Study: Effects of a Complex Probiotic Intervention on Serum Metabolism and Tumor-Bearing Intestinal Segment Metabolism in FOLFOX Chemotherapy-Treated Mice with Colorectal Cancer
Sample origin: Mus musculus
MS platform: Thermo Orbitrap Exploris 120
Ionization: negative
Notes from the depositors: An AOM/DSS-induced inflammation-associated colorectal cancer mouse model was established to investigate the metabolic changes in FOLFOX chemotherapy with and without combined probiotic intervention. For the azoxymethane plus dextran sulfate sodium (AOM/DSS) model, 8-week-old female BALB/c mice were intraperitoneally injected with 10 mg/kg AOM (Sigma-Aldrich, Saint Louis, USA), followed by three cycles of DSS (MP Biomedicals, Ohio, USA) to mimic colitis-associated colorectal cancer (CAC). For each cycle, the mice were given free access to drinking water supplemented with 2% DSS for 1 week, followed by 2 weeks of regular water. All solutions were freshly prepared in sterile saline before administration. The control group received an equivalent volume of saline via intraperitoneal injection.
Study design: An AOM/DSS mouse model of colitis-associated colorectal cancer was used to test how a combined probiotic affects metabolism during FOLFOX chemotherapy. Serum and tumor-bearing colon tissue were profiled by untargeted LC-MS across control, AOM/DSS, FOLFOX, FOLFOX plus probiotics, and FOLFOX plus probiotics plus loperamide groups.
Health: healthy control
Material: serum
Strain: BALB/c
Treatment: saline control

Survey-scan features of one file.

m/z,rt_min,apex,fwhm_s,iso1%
141.016,4.57,1.0e6,4,-
768.327,4.57,2.9e5,5,81
829.842,4.57,1.2e5,5,77
143.991,4.57,8.7e4,43,-
545.565,4.57,8.4e4,5,81
837.829,4.57,4.2e4,6,53
840.833,4.57,4.1e4,5,86
90.984,4.57,3.9e4,5,-
203.103,4.57,3.8e4,11,-
91.040,4.57,3.4e4,4,-
848.819,4.57,2.8e4,6,-
254.014,4.57,2.8e4,58,-
223.019,4.57,2.7e4,39,-
387.025,4.57,2.4e4,43,-
851.824,4.57,2.0e4,4,-
522.885,4.57,1.7e4,13,-
133.014,4.58,1.3e6,8,-
101.024,4.58,5.7e5,4,-
115.003,4.58,9.3e4,36,-
162.030,4.58,4.5e4,48,-
779.318,4.58,2.4e4,4,70
407.977,4.58,1.9e4,17,-
159.029,4.58,1.8e4,62,-
88.988,4.59,9.3e5,4,-
967.799,4.59,8.0e4,17,-
796.323,4.59,6.0e4,5,73
299.005,4.59,3.8e4,36,-
1088.277,4.59,3.3e4,6,-
787.317,4.59,2.4e4,8,86
674.206,4.59,1.9e4,6,-
896.901,4.61,7.5e4,4,96
121.029,4.61,6.3e4,46,-
242.051,4.61,4.7e4,37,-
373.042,4.61,3.9e4,11,-
969.581,4.61,3.6e4,5,-
163.024,4.61,3.1e4,31,-
305.022,4.61,2.8e4,39,-
253.018,4.61,2.7e4,19,-
846.378,4.61,2.2e4,3,-
202.026,4.61,2.1e4,42,-
